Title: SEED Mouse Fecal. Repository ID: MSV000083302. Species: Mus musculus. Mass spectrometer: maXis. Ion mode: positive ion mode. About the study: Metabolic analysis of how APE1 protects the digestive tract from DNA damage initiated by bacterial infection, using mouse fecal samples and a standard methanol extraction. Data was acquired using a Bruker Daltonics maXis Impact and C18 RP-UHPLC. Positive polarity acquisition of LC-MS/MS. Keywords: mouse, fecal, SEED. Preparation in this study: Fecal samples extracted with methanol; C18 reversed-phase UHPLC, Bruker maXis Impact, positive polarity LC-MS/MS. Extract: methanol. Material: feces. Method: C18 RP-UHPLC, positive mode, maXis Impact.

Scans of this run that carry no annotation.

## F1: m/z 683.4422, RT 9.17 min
123.0394 (5), 137.0558 (3), 179.0631 (3), 181.0801 (3), 209.0750 (4), 235.1282 (5), 253.1006 (3), 265.1004 (3), 327.1371 (5), 668.6695 (5), 679.9323 (5), 680.1780 (4), 680.4371 (4), 683.4403 (100)

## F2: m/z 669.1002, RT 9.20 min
123.0406 (3), 137.0539 (3), 177.0861 (2), 181.0796 (5), 193.0802 (3), 195.0949 (2), 197.0757 (4), 209.0729 (2), 211.0894 (3), 237.1073 (4), 253.1020 (3), 369.1826 (3), 657.4182 (3), 669.1008 (100)

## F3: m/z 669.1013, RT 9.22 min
123.0407 (5), 137.0539 (3), 158.9614 (3), 165.0499 (3), 181.0810 (4), 209.0740 (4), 211.0918 (3), 221.1122 (2), 226.9462 (2), 237.1045 (3), 667.3298 (4), 667.3978 (5), 667.4512 (3), 669.1009 (100)

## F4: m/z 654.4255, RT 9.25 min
123.0405 (5), 163.0720 (2), 179.0658 (5), 181.0809 (3), 193.0801 (4), 197.0733 (4), 267.1170 (3), 295.1473 (3), 341.1510 (3), 635.4014 (7), 635.6508 (7), 635.9034 (5), 636.1516 (5), 654.4250 (100)

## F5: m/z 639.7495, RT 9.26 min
123.0382 (8), 137.0544 (3), 181.0811 (4), 197.0757 (3), 200.9501 (3), 209.0795 (4), 211.0933 (3), 237.1071 (3), 283.1104 (3), 283.2631 (4), 311.2874 (4), 624.6435 (5), 624.8867 (4), 639.7499 (100)

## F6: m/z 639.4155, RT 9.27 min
123.0401 (4), 137.0562 (5), 181.0800 (6), 195.0956 (3), 200.9477 (5), 209.0763 (3), 237.1079 (4), 624.3961 (5), 624.6465 (3), 624.9018 (5), 635.6543 (3), 635.9030 (12), 636.1522 (5), 639.4153 (100)

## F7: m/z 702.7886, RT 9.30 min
123.0402 (5), 133.0854 (2), 137.0556 (3), 181.0800 (3), 195.0971 (3), 197.0750 (4), 226.9483 (8), 253.1001 (3), 255.1187 (2), 341.1521 (2), 343.1706 (2), 700.1036 (5), 700.4235 (2), 702.7874 (100)

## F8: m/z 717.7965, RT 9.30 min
123.0395 (4), 137.0530 (2), 174.9474 (2), 184.8857 (3), 197.0755 (3), 200.9479 (3), 255.1150 (2), 378.9112 (2), 688.4553 (2), 705.4531 (2), 715.4841 (2), 715.5384 (4), 716.2019 (3), 717.7972 (100)

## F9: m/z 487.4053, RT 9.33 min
123.0403 (6), 137.0544 (3), 158.9610 (3), 181.0783 (3), 193.0790 (3), 197.0781 (3), 207.0978 (3), 209.0735 (4), 211.0890 (2), 223.0897 (2), 255.1141 (3), 485.3540 (11), 485.3859 (13), 487.4052 (100)

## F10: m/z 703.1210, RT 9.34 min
123.0404 (2), 181.0792 (2), 197.0767 (3), 226.9466 (9), 237.1073 (2), 253.1004 (2), 313.1571 (2), 683.1791 (2), 683.4260 (5), 701.1919 (2), 701.3434 (2), 701.4264 (2), 701.5015 (3), 703.1204 (100)

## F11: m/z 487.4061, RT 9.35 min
123.0380 (6), 137.0535 (5), 181.0795 (5), 184.8866 (3), 193.0789 (3), 197.0752 (4), 209.0766 (6), 223.0912 (3), 237.1072 (6), 255.1171 (4), 297.1222 (3), 485.3470 (5), 485.3857 (13), 487.4061 (100)

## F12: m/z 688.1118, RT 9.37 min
123.0409 (6), 137.0540 (5), 197.0732 (3), 209.0752 (3), 237.1047 (3), 255.1159 (5), 267.1191 (3), 672.1749 (8), 672.4229 (5), 672.6722 (3), 685.4259 (10), 685.4960 (4), 686.4315 (7), 688.1119 (100)

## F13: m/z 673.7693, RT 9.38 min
123.0393 (5), 181.0805 (3), 195.0962 (4), 197.0763 (2), 200.9491 (8), 211.0921 (3), 255.1160 (3), 661.1653 (4), 661.4130 (3), 670.4543 (3), 671.4736 (4), 671.9199 (11), 672.1703 (19), 673.7688 (100)

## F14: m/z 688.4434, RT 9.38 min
123.0386 (8), 158.9646 (2), 181.0818 (4), 195.0945 (4), 209.0741 (4), 211.0899 (2), 255.1181 (3), 329.1477 (3), 672.1711 (5), 672.4229 (4), 685.3542 (3), 685.4250 (6), 686.4283 (4), 688.4451 (100)

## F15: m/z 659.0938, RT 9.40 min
123.0409 (6), 137.0532 (4), 181.0806 (3), 197.0732 (3), 209.0719 (3), 237.1045 (3), 252.8694 (3), 253.1000 (3), 255.1170 (4), 320.8567 (3), 639.4022 (5), 657.3574 (4), 657.4797 (7), 659.0918 (100)

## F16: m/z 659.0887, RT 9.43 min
123.0390 (4), 137.0506 (3), 184.8844 (3), 195.0932 (2), 295.1447 (2), 329.1430 (2), 638.8909 (4), 639.1481 (5), 639.3992 (7), 639.6511 (3), 657.3328 (3), 657.3993 (2), 657.4746 (5), 659.0878 (100)

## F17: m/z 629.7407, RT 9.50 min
123.0387 (10), 137.0545 (5), 181.0801 (5), 209.0743 (6), 226.9465 (4), 237.1026 (5), 251.1195 (3), 255.1138 (3), 616.8911 (3), 617.1310 (4), 627.4808 (6), 627.8918 (17), 628.1428 (20), 629.7422 (100)

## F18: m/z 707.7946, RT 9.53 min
89.0594 (2), 123.0388 (4), 179.0669 (2), 181.0814 (2), 195.0951 (3), 197.0754 (3), 200.9483 (4), 211.0919 (3), 237.1050 (3), 255.1148 (3), 675.6753 (3), 676.1771 (2), 705.4463 (3), 707.7910 (100)

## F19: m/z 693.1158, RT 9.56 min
123.0392 (5), 165.0507 (2), 181.0791 (3), 200.9467 (3), 226.9471 (3), 255.1165 (3), 675.4227 (4), 675.6737 (4), 675.9318 (5), 676.1783 (3), 690.4225 (4), 691.4429 (3), 691.4830 (2), 693.1161 (100)

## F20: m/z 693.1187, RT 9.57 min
123.0385 (2), 195.0952 (2), 197.0757 (4), 211.0904 (2), 226.9478 (4), 237.1073 (2), 385.1785 (2), 664.6614 (2), 675.4200 (3), 675.6829 (5), 675.9235 (4), 676.1807 (3), 691.4943 (2), 693.1163 (100)

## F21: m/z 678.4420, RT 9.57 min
123.0401 (6), 137.0543 (3), 200.9486 (12), 336.9222 (5), 664.4145 (3), 664.6718 (5), 664.9280 (3), 675.4246 (12), 675.6771 (13), 675.9273 (15), 676.1788 (11), 676.4307 (6), 676.5085 (3), 678.4413 (100)

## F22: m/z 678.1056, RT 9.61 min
123.0386 (5), 200.9488 (13), 211.0911 (3), 336.9213 (4), 642.6590 (3), 664.4162 (4), 664.6688 (3), 675.4191 (5), 675.5140 (5), 675.6793 (6), 675.9238 (5), 676.1807 (3), 676.4304 (3), 678.1068 (100)

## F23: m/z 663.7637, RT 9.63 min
123.0381 (4), 137.0515 (2), 181.0806 (2), 184.8860 (3), 197.0750 (5), 237.1062 (3), 252.8710 (3), 255.1134 (2), 329.1551 (3), 660.4099 (2), 661.1567 (2), 661.4866 (3), 661.5287 (2), 663.7659 (100)

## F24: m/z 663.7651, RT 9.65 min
123.0389 (6), 137.0544 (4), 181.0812 (5), 195.0961 (3), 197.0712 (3), 211.0887 (3), 223.0895 (3), 226.9469 (3), 237.1069 (4), 271.1120 (3), 320.8607 (3), 329.1493 (3), 661.5043 (3), 663.7656 (100)

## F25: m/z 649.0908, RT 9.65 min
123.0395 (7), 137.0544 (3), 179.0632 (3), 181.0798 (2), 195.0954 (4), 197.0747 (4), 211.0906 (2), 237.1061 (3), 329.1466 (3), 631.6449 (4), 631.8990 (5), 646.5020 (2), 647.4277 (3), 649.0898 (100)

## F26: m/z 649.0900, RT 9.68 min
123.0386 (5), 137.0546 (3), 181.0787 (4), 211.0910 (3), 223.0921 (5), 237.1043 (3), 255.1172 (4), 329.1534 (4), 631.3953 (5), 631.6520 (6), 631.9008 (5), 647.4467 (5), 647.5129 (3), 649.0890 (100)

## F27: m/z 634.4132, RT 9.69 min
123.0394 (8), 137.0549 (5), 193.0788 (4), 226.9464 (6), 255.1139 (4), 329.1505 (6), 620.6442 (4), 631.3989 (13), 631.5099 (4), 631.6509 (18), 631.9044 (14), 632.1501 (10), 632.4069 (5), 634.4147 (100)

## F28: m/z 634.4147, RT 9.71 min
123.0376 (4), 158.9592 (4), 197.0751 (5), 226.9467 (5), 329.1504 (5), 620.3923 (5), 620.8889 (3), 631.3961 (8), 631.4692 (4), 631.5062 (5), 631.6503 (14), 631.9013 (7), 632.1445 (5), 634.4140 (100)

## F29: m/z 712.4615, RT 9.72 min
123.0394 (4), 137.0544 (4), 181.0781 (4), 193.0788 (3), 195.0942 (2), 197.0741 (3), 200.9486 (2), 209.0733 (2), 226.9474 (2), 237.1066 (3), 267.1146 (2), 337.1528 (2), 365.1904 (2), 712.4625 (100)

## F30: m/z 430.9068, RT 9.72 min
90.9758 (64), 123.0387 (33), 137.0565 (9), 158.9601 (100), 181.0796 (11), 184.8836 (17), 193.0811 (10), 209.0751 (28), 226.9474 (31), 237.1070 (10), 255.1133 (9), 267.1159 (12), 429.2487 (10), 429.3133 (11)

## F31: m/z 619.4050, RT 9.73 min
123.0382 (7), 197.0732 (7), 331.9459 (7), 393.9635 (11), 413.9697 (8), 415.9669 (11), 455.9814 (10), 475.9869 (14), 477.9800 (24), 539.9962 (64), 540.9996 (5), 558.0103 (15), 617.5026 (5), 619.4045 (100)

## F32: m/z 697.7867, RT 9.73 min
123.0387 (5), 177.0833 (2), 181.0784 (3), 195.0950 (2), 197.0741 (4), 209.0778 (2), 223.0912 (2), 226.9463 (4), 237.1012 (2), 678.9249 (4), 679.1754 (7), 679.4294 (6), 695.6267 (2), 697.7869 (100)

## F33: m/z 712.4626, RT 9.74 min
123.0384 (7), 137.0543 (3), 179.0626 (2), 181.0780 (3), 193.0790 (2), 197.0732 (2), 200.9478 (2), 209.0744 (2), 226.9456 (3), 237.1047 (3), 295.1471 (2), 329.1509 (2), 679.4233 (2), 712.4619 (100)

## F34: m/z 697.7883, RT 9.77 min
123.0378 (4), 137.0542 (3), 158.9610 (3), 195.0956 (3), 197.0751 (3), 209.0736 (2), 221.1117 (3), 226.9471 (5), 237.1042 (3), 678.9236 (5), 679.1763 (5), 679.4233 (6), 679.6794 (4), 697.7859 (100)

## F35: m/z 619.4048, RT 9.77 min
181.0803 (8), 209.0755 (7), 329.1530 (7), 331.9478 (8), 393.9657 (13), 413.9690 (10), 415.9652 (9), 455.9806 (10), 475.9873 (15), 477.9822 (31), 539.9979 (82), 558.0062 (29), 617.5013 (10), 619.4053 (100)

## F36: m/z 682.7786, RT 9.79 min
123.0397 (8), 137.0550 (3), 197.0741 (4), 209.0751 (2), 255.1117 (2), 667.9133 (4), 668.1664 (7), 668.4227 (6), 668.6773 (2), 679.1824 (4), 679.4354 (9), 679.6785 (6), 679.9330 (3), 682.7780 (100)

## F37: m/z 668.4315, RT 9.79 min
123.0384 (5), 137.0551 (3), 158.9623 (3), 181.0797 (4), 195.0938 (4), 197.0720 (3), 200.9484 (6), 221.1115 (3), 226.9467 (5), 237.1062 (3), 251.1211 (3), 311.1404 (3), 657.1642 (3), 668.4361 (100)

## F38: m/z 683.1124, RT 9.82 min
123.0379 (3), 137.0533 (3), 179.0614 (3), 195.0927 (2), 197.0751 (3), 209.0739 (3), 223.0891 (2), 237.1057 (2), 646.1566 (2), 668.1697 (3), 668.6750 (2), 679.4296 (3), 681.3031 (2), 683.1112 (100)

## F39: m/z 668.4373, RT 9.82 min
123.0392 (4), 137.0538 (3), 177.0850 (2), 179.0622 (2), 181.0794 (2), 197.0742 (2), 200.9492 (2), 211.0904 (2), 226.9467 (6), 237.1038 (5), 249.1041 (2), 251.1205 (2), 255.1140 (2), 668.4354 (100)

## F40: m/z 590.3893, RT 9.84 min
123.0394 (5), 181.0804 (5), 197.0741 (4), 252.8727 (4), 329.1508 (3), 529.4470 (7), 587.5378 (100), 588.5424 (40), 590.3877 (78)

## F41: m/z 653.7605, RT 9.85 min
123.0396 (5), 137.0534 (3), 181.0783 (2), 197.0731 (3), 209.0744 (2), 223.0914 (3), 235.1219 (2), 255.1140 (2), 295.1473 (2), 634.9006 (3), 635.1529 (4), 635.4005 (4), 635.6588 (3), 653.7596 (100)

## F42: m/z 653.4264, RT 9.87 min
123.0392 (5), 137.0544 (3), 179.0626 (2), 195.0941 (3), 209.0748 (3), 223.0906 (2), 226.9440 (2), 237.1045 (3), 251.1228 (2), 255.1177 (2), 634.9039 (4), 635.1478 (5), 635.4075 (3), 653.4245 (100)

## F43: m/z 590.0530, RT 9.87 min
123.0381 (6), 137.0531 (4), 181.0797 (5), 184.8856 (4), 197.0730 (4), 237.1040 (3), 252.8717 (7), 255.1154 (3), 320.8571 (4), 529.4501 (5), 587.5375 (100), 588.5400 (49), 590.0529 (94)

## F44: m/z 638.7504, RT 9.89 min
123.0387 (5), 181.0780 (4), 197.0746 (4), 200.9458 (4), 209.0747 (4), 226.9454 (3), 329.1476 (3), 623.8940 (3), 624.1464 (5), 635.1520 (8), 635.4035 (7), 635.6567 (5), 635.9070 (4), 638.7513 (100)

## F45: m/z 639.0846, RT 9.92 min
123.0381 (5), 137.0534 (5), 179.0628 (3), 181.0808 (3), 193.0812 (4), 200.9472 (6), 209.0738 (3), 211.0888 (3), 226.9470 (3), 267.1142 (3), 329.1511 (5), 624.1478 (4), 624.3949 (4), 639.0847 (100)

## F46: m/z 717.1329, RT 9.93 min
123.0389 (4), 137.0536 (2), 181.0819 (3), 197.0723 (2), 329.1508 (3), 669.3948 (4), 670.3944 (2), 671.4045 (2), 682.4351 (2), 702.3920 (4), 704.4377 (2), 715.4473 (3), 715.5707 (3), 717.1316 (100)

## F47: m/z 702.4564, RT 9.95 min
123.0384 (7), 137.0534 (3), 181.0787 (3), 195.0941 (3), 209.0737 (3), 226.9460 (8), 682.4295 (3), 682.6802 (4), 682.9297 (5), 698.9761 (17), 699.4739 (14), 699.9775 (4), 700.6884 (2), 702.4561 (100)

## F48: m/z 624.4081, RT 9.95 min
477.9808 (3), 539.9969 (13), 558.0052 (4), 622.0173 (100), 624.4086 (21)

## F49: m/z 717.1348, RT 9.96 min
123.0382 (4), 181.0789 (2), 197.0740 (4), 200.9448 (2), 226.9437 (2), 242.9351 (2), 255.1129 (2), 281.1300 (2), 310.9191 (2), 669.4009 (2), 682.9279 (2), 702.3910 (3), 715.5370 (4), 717.1327 (100)

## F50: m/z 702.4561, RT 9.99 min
123.0386 (4), 137.0522 (2), 158.9586 (3), 181.0795 (4), 193.0783 (2), 197.0736 (2), 226.9459 (8), 255.1165 (2), 329.1498 (3), 682.6855 (3), 698.9777 (10), 699.4763 (8), 699.9789 (5), 702.4553 (100)

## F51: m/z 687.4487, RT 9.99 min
123.0388 (7), 181.0806 (4), 183.0574 (3), 195.0949 (3), 226.9457 (3), 255.1121 (3), 671.4224 (5), 671.6722 (7), 671.9217 (5), 685.3490 (3), 685.4203 (6), 685.5574 (6), 685.6327 (3), 687.4460 (100)

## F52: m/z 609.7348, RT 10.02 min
123.0384 (3), 181.0775 (2), 193.0779 (3), 195.0947 (3), 197.0736 (2), 200.9475 (14), 209.0734 (2), 226.9460 (2), 237.1063 (2), 251.1192 (2), 255.1149 (2), 277.1356 (2), 336.9160 (3), 609.7334 (100)

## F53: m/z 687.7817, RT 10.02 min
123.0383 (4), 137.0530 (3), 179.0628 (3), 195.0963 (2), 197.0743 (3), 237.1059 (3), 329.1533 (3), 671.6771 (4), 671.9224 (3), 685.3533 (3), 685.4251 (5), 685.5234 (3), 685.5567 (4), 687.7806 (100)

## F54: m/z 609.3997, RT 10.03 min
123.0392 (5), 137.0540 (3), 165.0457 (1), 181.0782 (2), 193.0775 (2), 195.0921 (2), 200.9473 (13), 209.0727 (2), 226.9447 (2), 251.1209 (2), 255.1129 (2), 307.1438 (1), 336.9246 (2), 609.4000 (100)

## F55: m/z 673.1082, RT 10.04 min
123.0399 (3), 137.0532 (3), 181.0790 (4), 195.0957 (4), 197.0747 (2), 200.9466 (4), 329.1490 (4), 660.4150 (3), 669.9454 (2), 670.4489 (3), 670.9459 (3), 671.4264 (7), 671.5432 (4), 673.1065 (100)

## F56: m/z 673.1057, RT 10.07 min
123.0383 (7), 137.0543 (3), 181.0793 (4), 193.0777 (3), 195.0930 (5), 200.9477 (10), 226.9475 (3), 336.9203 (3), 669.9501 (3), 670.4467 (4), 671.3678 (15), 671.4215 (7), 671.5483 (5), 673.1061 (100)

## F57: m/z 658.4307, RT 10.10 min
123.0381 (5), 137.0536 (4), 181.0793 (5), 195.0945 (2), 209.0743 (3), 211.0867 (3), 237.1039 (2), 255.1178 (3), 329.1508 (2), 638.6524 (3), 638.8998 (2), 655.5526 (5), 656.5533 (3), 658.4308 (100)

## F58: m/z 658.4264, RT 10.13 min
123.0376 (11), 137.0559 (5), 181.0782 (6), 197.0722 (4), 209.0726 (5), 223.0880 (5), 237.1028 (4), 255.1144 (4), 329.1512 (6), 638.6520 (4), 655.2960 (5), 655.5414 (12), 656.5219 (3), 658.4258 (100)

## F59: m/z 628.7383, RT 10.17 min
123.0369 (5), 137.0538 (3), 181.0762 (4), 193.0749 (2), 195.0919 (3), 197.0726 (3), 209.0710 (3), 211.0864 (2), 251.1145 (2), 253.0938 (2), 255.1107 (2), 295.1435 (3), 329.1458 (3), 628.7389 (100)

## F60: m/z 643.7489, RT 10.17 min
123.0379 (5), 137.0518 (3), 179.0609 (3), 181.0785 (4), 197.0714 (3), 200.9429 (4), 211.0877 (3), 237.1008 (4), 329.1458 (3), 640.4195 (3), 641.3121 (4), 641.4129 (5), 641.9137 (3), 643.7480 (100)
